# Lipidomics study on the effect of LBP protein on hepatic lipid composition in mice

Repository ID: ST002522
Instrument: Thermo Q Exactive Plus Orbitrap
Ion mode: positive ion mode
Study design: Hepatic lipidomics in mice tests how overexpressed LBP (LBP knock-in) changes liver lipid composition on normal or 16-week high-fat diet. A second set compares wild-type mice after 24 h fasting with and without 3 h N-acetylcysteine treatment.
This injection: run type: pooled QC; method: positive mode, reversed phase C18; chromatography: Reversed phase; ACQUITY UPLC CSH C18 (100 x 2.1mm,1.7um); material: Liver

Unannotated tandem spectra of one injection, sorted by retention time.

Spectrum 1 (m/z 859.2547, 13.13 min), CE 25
# m/e	I(rel)
798.6353	1.000
184.0739	0.499
207.9998	0.234
824.6771	0.233
128.9109	0.157
141.1439	0.138
176.1774	0.136
213.0077	0.127

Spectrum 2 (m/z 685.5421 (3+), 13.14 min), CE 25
# m/e	I(rel)
685.5416	1.000
430.0909	0.061
429.2994	0.047
597.4879	0.044
575.5065	0.037
359.0302	0.034
360.0299	0.033
76.1690	0.031
429.0902	0.031
356.0710	0.024
407.3154	0.024
405.3020	0.020
355.0699	0.019
383.3158	0.016
239.0950	0.015
617.5147	0.015
171.3770	0.010
301.5365	0.009
76.1744	0.008
240.0964	0.008
299.0645	0.007
225.0442	0.007

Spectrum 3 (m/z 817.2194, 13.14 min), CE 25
# m/e	I(rel)
184.0742	1.000
185.0774	0.090
86.0973	0.067
355.0720	0.066
299.0632	0.044

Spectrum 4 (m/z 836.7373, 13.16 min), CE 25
# m/e	I(rel)
357.0691	1.000
301.0602	0.509
355.0710	0.503
356.0715	0.494
299.0625	0.410
358.0691	0.405
239.0959	0.378
300.0634	0.296
241.0936	0.260
167.0563	0.249
359.0711	0.247
361.0280	0.228
240.0961	0.177
88.1129	0.165
91.0582	0.146
417.0363	0.146
302.0609	0.142
285.0102	0.139
287.0075	0.134
225.0428	0.120
360.0309	0.111
149.0451	0.094

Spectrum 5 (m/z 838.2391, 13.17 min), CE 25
# m/e	I(rel)
88.1130	1.000
357.0692	0.816
359.0688	0.558
358.0697	0.501
301.0606	0.491
241.0928	0.315
356.0724	0.304
239.0958	0.296
299.0629	0.285
302.0604	0.260
355.0695	0.229
300.0637	0.228
654.6184	0.225
361.0263	0.212
303.0576	0.211
167.0560	0.208
91.0584	0.197
240.0973	0.183
184.0738	0.176
362.0280	0.152
778.6096	0.150
287.0085	0.139

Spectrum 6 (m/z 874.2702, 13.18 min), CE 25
# m/e	I(rel)
301.5477	1.000
277.6774	0.336
142.3443	0.305
146.9827	0.296
398.1300	0.296
104.2958	0.276

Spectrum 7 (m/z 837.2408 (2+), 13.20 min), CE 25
# m/e	I(rel)
88.1130	1.000
357.0689	0.396
358.0684	0.275
184.0740	0.230
356.0715	0.199
301.0616	0.186
355.0715	0.179
651.5398	0.156
299.0631	0.138
239.0956	0.121
359.0699	0.121
241.0924	0.117
300.0631	0.112
777.6019	0.110
653.6110	0.104
240.0971	0.104
361.0287	0.098
302.0619	0.089
167.0562	0.076
225.0437	0.057
91.0579	0.054
695.6162	0.051

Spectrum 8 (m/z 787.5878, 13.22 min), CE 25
# m/e	I(rel)
184.0740	1.000
787.5881	0.417
607.6237	0.048
86.0973	0.044
185.0773	0.042

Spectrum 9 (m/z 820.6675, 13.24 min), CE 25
# m/e	I(rel)
820.6666	1.000
184.0739	0.021
205.1560	0.012
205.1807	0.006

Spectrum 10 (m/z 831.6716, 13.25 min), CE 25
# m/e	I(rel)
771.6142	1.000
831.6720	0.714
515.3729	0.115
184.0741	0.104
489.3589	0.056
195.1000	0.054
599.5042	0.048

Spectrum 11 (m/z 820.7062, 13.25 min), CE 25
# m/e	I(rel)
184.0745	1.000
205.1561	0.636
205.1809	0.303

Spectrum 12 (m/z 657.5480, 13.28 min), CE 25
# m/e	I(rel)
164.3929	1.000

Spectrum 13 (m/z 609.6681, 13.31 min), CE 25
# m/e	I(rel)
250.2538	1.000
251.2571	0.749
264.2695	0.336
265.2726	0.287
591.5932	0.286
102.1286	0.282
268.2642	0.136
269.2679	0.113
238.2537	0.110
573.5814	0.097
239.2575	0.068
282.2801	0.049
283.2824	0.042
341.2139	0.041

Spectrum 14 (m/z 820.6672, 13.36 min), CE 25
# m/e	I(rel)
820.6659	1.000
184.0741	0.016
205.1562	0.012
205.1810	0.006

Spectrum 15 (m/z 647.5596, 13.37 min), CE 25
# m/e	I(rel)
441.2934	1.000
347.1783	0.435
591.3986	0.291
385.2306	0.150
147.1174	0.133
291.1153	0.128
161.8568	0.104
189.1645	0.094
403.2410	0.081
161.8743	0.064

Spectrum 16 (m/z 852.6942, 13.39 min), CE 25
# m/e	I(rel)
852.6936	1.000
579.5367	0.051
551.5045	0.021
184.0736	0.016
213.1620	0.011

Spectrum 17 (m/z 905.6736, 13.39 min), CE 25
# m/e	I(rel)
778.6111	1.000
837.6848	0.969
654.6190	0.892
86.0973	0.117
146.9821	0.070
820.6672	0.048

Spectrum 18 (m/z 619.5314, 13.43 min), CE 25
# m/e	I(rel)
619.5276	1.000
264.2693	0.151
265.2727	0.114
282.2801	0.021
283.2846	0.018
85.1020	0.016
252.2688	0.015
601.6159	0.015
263.2580	0.014
250.2547	0.012
154.8746	0.011
251.2573	0.010
253.2722	0.009
154.8906	0.006

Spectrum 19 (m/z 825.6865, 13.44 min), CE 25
# m/e	I(rel)
766.6106	1.000
642.6188	0.836
825.6819	0.617
146.9823	0.193
86.0973	0.146
552.5096	0.106
551.5046	0.066
620.6400	0.049

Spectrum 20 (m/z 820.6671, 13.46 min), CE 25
# m/e	I(rel)
820.6660	1.000
184.0742	0.033
205.1563	0.013
185.0777	0.006

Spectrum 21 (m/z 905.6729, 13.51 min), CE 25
# m/e	I(rel)
778.6111	1.000
837.6846	0.937
654.6185	0.912
86.0973	0.134
146.9823	0.075

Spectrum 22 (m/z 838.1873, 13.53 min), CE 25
# m/e	I(rel)
654.6178	1.000
778.6103	0.824
86.0973	0.134
146.9823	0.109

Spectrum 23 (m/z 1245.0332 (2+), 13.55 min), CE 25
# m/e	I(rel)
837.6842	1.000
778.6108	0.802
654.6183	0.508
838.6879	0.200
779.6144	0.150
86.0973	0.094
655.6218	0.089

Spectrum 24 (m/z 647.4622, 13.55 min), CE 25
# m/e	I(rel)
647.4567	1.000
441.2932	0.100
347.1778	0.044
591.3994	0.026
385.2291	0.017
147.1169	0.014
291.1163	0.012
161.8567	0.011
189.1640	0.009
403.2399	0.008
161.8738	0.007

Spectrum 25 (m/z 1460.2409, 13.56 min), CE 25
# m/e	I(rel)
778.6109	1.000
837.6848	0.968
654.6187	0.764
86.0973	0.112
146.9826	0.051

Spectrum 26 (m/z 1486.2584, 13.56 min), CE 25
# m/e	I(rel)
778.6115	1.000
837.6851	0.986
654.6188	0.823
838.6876	0.396
779.6147	0.341
655.6225	0.230
86.0974	0.159
146.9823	0.078

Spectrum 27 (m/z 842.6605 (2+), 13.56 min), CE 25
# m/e	I(rel)
184.0741	1.000
842.6652	0.634
526.8478	0.508
526.3458	0.407
517.8433	0.312
104.1078	0.285
632.6368	0.200
614.6269	0.165
86.0973	0.164
211.0340	0.151
438.0621	0.117
993.6122	0.107
728.3597	0.085
416.2329	0.084
648.3966	0.072
264.2697	0.072
631.3986	0.065
783.6255	0.062
488.3049	0.059
407.2292	0.058
833.6577	0.055
361.9881	0.052

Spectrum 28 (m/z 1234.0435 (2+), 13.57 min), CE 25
# m/e	I(rel)
184.0740	1.000
837.6851	0.350
778.6109	0.288
1234.0275	0.228
654.6180	0.191
826.6896	0.131
838.6833	0.094
86.0974	0.092
827.1862	0.087
779.6135	0.075
815.7023	0.074
104.1077	0.071
961.6671	0.062
632.6372	0.050
918.2278	0.049
198.0894	0.041

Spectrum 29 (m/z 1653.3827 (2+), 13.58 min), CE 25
# m/e	I(rel)
837.6844	1.000
778.6109	0.701
654.6185	0.367
838.6877	0.292
779.6144	0.186
86.0973	0.095
655.6218	0.078
1653.3868	0.054

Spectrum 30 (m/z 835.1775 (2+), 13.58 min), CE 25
# m/e	I(rel)
835.1773	1.000
184.0741	0.535
977.6438	0.501
632.6371	0.373
614.6267	0.342
805.1396	0.287
805.6406	0.266
86.0973	0.177
978.6462	0.164
518.8629	0.145
392.3895	0.111
633.6394	0.096
794.5757	0.085
615.6271	0.081
918.5728	0.063
519.3633	0.046
357.0685	0.043
355.0724	0.040
264.2697	0.036
104.1084	0.035
356.0735	0.034
92.7395	0.033

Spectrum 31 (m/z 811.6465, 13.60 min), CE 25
# m/e	I(rel)
811.6448	1.000
184.0741	0.446
529.3882	0.067
555.4082	0.058
235.1317	0.055
185.0777	0.053
264.2697	0.037
86.0973	0.026
599.5078	0.024

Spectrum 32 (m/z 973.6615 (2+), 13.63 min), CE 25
# m/e	I(rel)
837.6852	1.000
778.6115	0.691
654.6193	0.427
927.5810	0.087
86.0975	0.065
88.1131	0.040

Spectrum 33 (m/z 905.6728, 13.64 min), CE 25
# m/e	I(rel)
778.6115	1.000
837.6852	0.953
654.6188	0.854
86.0974	0.111
146.9825	0.074

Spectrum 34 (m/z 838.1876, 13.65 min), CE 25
# m/e	I(rel)
654.6185	1.000
778.6111	0.824
86.0963	0.116
146.9824	0.101

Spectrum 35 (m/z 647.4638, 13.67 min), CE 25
# m/e	I(rel)
647.4589	1.000
441.2931	0.089
347.1782	0.038
591.3990	0.029
161.8569	0.012
385.2286	0.011
291.1156	0.011
147.1171	0.009
161.8734	0.008
629.6013	0.006
403.2423	0.005

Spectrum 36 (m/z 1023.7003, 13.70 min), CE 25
# m/e	I(rel)
631.4567	1.000
461.3614	0.856
547.3617	0.582
677.4626	0.582
181.0477	0.553
505.3551	0.502
265.1420	0.363
253.0691	0.345
489.3565	0.314
377.2732	0.272
449.2928	0.270
211.0945	0.252
661.4658	0.250
561.3784	0.209
649.4648	0.205
577.3699	0.181
603.4561	0.177
565.3715	0.176
633.4553	0.172
195.1000	0.167
349.2357	0.165
240.0619	0.159

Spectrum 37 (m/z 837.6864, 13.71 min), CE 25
# m/e	I(rel)
654.6182	1.000
778.6107	0.857
837.6797	0.629
86.0973	0.136
146.9822	0.101

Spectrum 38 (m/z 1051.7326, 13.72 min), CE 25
# m/e	I(rel)
265.1418	1.000
181.0480	0.930
309.1324	0.661
547.3223	0.614
393.2286	0.604
377.2337	0.553
421.2165	0.503
375.2153	0.465
253.0679	0.465
349.2366	0.435
211.0949	0.411
435.2349	0.383
519.3332	0.382
463.2306	0.365
337.1644	0.344
195.0993	0.329
563.3208	0.311
405.2233	0.274
325.2379	0.256
240.0602	0.249
293.1353	0.240
347.2201	0.229

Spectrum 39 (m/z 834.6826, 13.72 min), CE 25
# m/e	I(rel)
834.6821	1.000
184.0740	0.096
355.0697	0.024
357.0691	0.022
299.0621	0.018
356.0706	0.017
239.0961	0.014
167.0563	0.011
207.9990	0.010
359.0308	0.008
300.0643	0.008
301.0600	0.007
86.0970	0.006
225.0435	0.006
285.0117	0.005

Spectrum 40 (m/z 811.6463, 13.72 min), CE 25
# m/e	I(rel)
811.6453	1.000
184.0741	0.261
555.4058	0.065
235.1310	0.059
529.3866	0.048
185.0774	0.035
599.5087	0.019
577.5240	0.015
264.2702	0.013
202.9036	0.012
125.0012	0.011

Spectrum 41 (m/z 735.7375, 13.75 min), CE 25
# m/e	I(rel)
88.1129	1.000
264.2695	0.068

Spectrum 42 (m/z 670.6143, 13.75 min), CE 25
# m/e	I(rel)
670.6128	1.000
167.6452	0.012

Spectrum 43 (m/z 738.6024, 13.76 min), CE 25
# m/e	I(rel)
670.6130	1.000
88.1129	0.055

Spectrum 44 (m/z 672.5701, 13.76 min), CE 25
# m/e	I(rel)
168.1473	1.000
168.1655	0.440

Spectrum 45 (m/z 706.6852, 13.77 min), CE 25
# m/e	I(rel)
264.2704	1.000
184.0739	0.622
322.0756	0.464
104.0753	0.404

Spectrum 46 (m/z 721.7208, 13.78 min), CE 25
# m/e	I(rel)
264.2694	1.000
630.6216	0.379
282.2798	0.154
612.6082	0.090
252.2688	0.075

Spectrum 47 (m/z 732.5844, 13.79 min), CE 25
# m/e	I(rel)
448.3477	1.000
430.3370	0.717
732.5785	0.262
184.0743	0.119
471.3632	0.089
490.3965	0.087
411.3476	0.059
672.6170	0.042

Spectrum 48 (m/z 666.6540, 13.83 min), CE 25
# m/e	I(rel)
264.2694	1.000
369.3376	0.528
337.2747	0.455
604.6056	0.412
631.5690	0.339
282.2800	0.141
586.5936	0.089
252.2698	0.087
95.0863	0.059
81.0708	0.049
109.1017	0.043

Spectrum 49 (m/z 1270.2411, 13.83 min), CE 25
# m/e	I(rel)
264.2695	1.000
630.6214	0.164
604.6052	0.157
265.2729	0.141
282.2801	0.133
646.6057	0.108
252.2696	0.094
647.6086	0.087
631.6254	0.079
645.6024	0.070
605.6088	0.068
612.6110	0.040

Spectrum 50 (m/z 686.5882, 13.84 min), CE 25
# m/e	I(rel)
645.6010	1.000
686.5835	0.532
361.0287	0.260
359.0295	0.196
431.0878	0.144
355.0724	0.103
239.0953	0.102
360.0306	0.095
225.0441	0.075
357.0698	0.069
429.0891	0.066
430.0918	0.060
91.0581	0.056
645.4785	0.056
644.5937	0.053
299.0654	0.047
341.3047	0.043
285.0139	0.040

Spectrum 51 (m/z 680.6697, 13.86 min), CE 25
# m/e	I(rel)
551.3347	1.000
607.3957	0.885
495.2655	0.758
663.4551	0.527
228.2509	0.503
662.6395	0.291
407.7599	0.222
427.4864	0.192

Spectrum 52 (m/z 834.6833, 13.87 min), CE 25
# m/e	I(rel)
834.6818	1.000
184.0741	0.025
355.0710	0.005
299.0628	0.005

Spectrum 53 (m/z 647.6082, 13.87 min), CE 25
# m/e	I(rel)
647.6060	1.000
441.2940	0.047
347.1791	0.017
591.3983	0.015
161.8938	0.013
264.2696	0.011
385.2321	0.008
161.8586	0.007
291.1143	0.006
189.1650	0.005

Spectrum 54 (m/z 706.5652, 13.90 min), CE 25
# m/e	I(rel)
422.3319	1.000
706.5603	0.531
404.3221	0.289
440.3432	0.081
646.6046	0.057
422.3972	0.048
464.3802	0.047

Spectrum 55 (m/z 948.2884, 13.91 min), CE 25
# m/e	I(rel)
461.3627	1.000
835.6856	0.996
631.4580	0.935
661.4639	0.766
181.0477	0.606
547.3617	0.552
265.1425	0.543
561.3792	0.463
677.4582	0.392
489.3559	0.381
195.0987	0.376
309.1318	0.368
589.4365	0.348
617.4408	0.312
603.4514	0.298
253.0687	0.292
649.4592	0.276
240.0612	0.265
659.4501	0.262
377.2694	0.254
415.9620	0.232
505.3591	0.208

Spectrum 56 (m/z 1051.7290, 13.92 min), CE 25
# m/e	I(rel)
181.0480	1.000
265.1424	0.794
253.0682	0.612
309.1320	0.604
377.2320	0.477
393.2265	0.477
519.3286	0.474
325.2392	0.431
375.2153	0.386
547.3267	0.379
435.2370	0.359
421.2216	0.338
211.0949	0.335
195.1001	0.327
563.3209	0.299
463.2289	0.287
349.2375	0.268
347.2217	0.260
293.1373	0.255
593.3360	0.244
263.1280	0.236
240.0605	0.231

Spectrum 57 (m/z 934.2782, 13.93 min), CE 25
# m/e	I(rel)
416.3875	1.000
887.5956	0.798
86.0279	0.689
150.9015	0.611
816.0406	0.576
173.0036	0.519

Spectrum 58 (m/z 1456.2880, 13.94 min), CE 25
# m/e	I(rel)
834.6820	1.000

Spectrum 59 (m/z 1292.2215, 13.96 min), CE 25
# m/e	I(rel)
670.6139	1.000
644.5983	0.655

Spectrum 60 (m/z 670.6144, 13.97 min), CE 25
# m/e	I(rel)
670.6130	1.000
606.6216	0.007

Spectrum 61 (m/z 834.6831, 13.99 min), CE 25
# m/e	I(rel)
834.6821	1.000
184.0740	0.042
355.0703	0.012
299.0627	0.010
357.0701	0.008
239.0962	0.007
774.6376	0.006
356.0744	0.006

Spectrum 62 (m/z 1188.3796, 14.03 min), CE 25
# m/e	I(rel)
355.0710	1.000
359.0294	0.619
299.0627	0.431
429.0905	0.342
285.0103	0.243
371.1028	0.189
239.0952	0.176
91.0583	0.171
167.0567	0.126
225.0441	0.120
223.0645	0.084
373.0820	0.081
415.0391	0.078
599.5018	0.071
445.1187	0.053
344.9795	0.052
221.0845	0.046

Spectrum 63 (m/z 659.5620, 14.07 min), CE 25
# m/e	I(rel)
659.5595	1.000
164.8821	0.013
339.2895	0.013
361.2719	0.012
89.0605	0.009
355.3213	0.008
314.2781	0.007
313.2719	0.006
133.0864	0.006
228.9087	0.006
76.9902	0.005
410.7364	0.005
